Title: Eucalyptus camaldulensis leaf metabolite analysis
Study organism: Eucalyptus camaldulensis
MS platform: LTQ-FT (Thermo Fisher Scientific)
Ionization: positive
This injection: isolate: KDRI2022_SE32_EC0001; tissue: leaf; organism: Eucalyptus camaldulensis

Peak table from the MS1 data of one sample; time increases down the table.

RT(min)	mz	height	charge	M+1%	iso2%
24.40	365.200	1.5e4	-	-	-
24.40	723.248	1.1e4	-	-	-
24.42	766.278	6.7e4	1	46	-
24.42	463.179	5.3e4	1	19	-
24.42	458.224	4.0e4	-	-	-
24.42	771.193	3.1e4	-	-	-
24.42	771.218	2.6e4	-	-	-
24.42	397.100	2.6e4	-	-	-
24.42	333.082	1.8e4	-	-	-
24.42	427.121	1.7e4	-	-	-
24.42	392.145	1.5e4	-	-	-
24.42	766.238	1.4e4	-	-	-
24.42	438.137	1.4e4	-	-	-
24.42	837.301	1.2e4	-	-	-
24.42	801.244	1.1e4	-	-	-
24.42	375.125	1.1e4	-	-	-
24.46	743.274	5.1e4	1	34	-
24.46	315.071	3.2e4	-	-	-
24.46	738.319	2.6e4	-	-	-
24.46	397.107	2.0e4	-	-	-
24.46	603.325	1.4e4	-	-	-
24.46	766.263	1.2e4	-	-	-
24.48	715.315	3.3e4	1	29	-
24.48	425.139	2.8e4	-	-	-
24.48	364.188	2.7e4	1	16	-
24.48	369.143	2.5e4	1	17	-
24.48	364.193	2.1e4	-	-	-
24.48	347.170	1.9e4	-	-	-
24.48	983.403	1.7e4	1	50	-
24.48	422.166	1.6e4	-	-	-
24.48	710.360	1.2e4	-	-	-
24.51	794.309	2.3e4	-	-	-
24.51	369.149	1.7e4	-	-	-
24.51	393.116	1.1e4	-	-	-
24.53	380.032	4.1e4	1	18	14
24.53	405.173	3.9e4	-	-	-
24.53	308.002	3.6e4	-	-	-
24.53	771.306	2.8e4	1	27	-
24.53	799.265	2.7e4	-	-	-
24.53	766.350	1.7e4	1	40	-
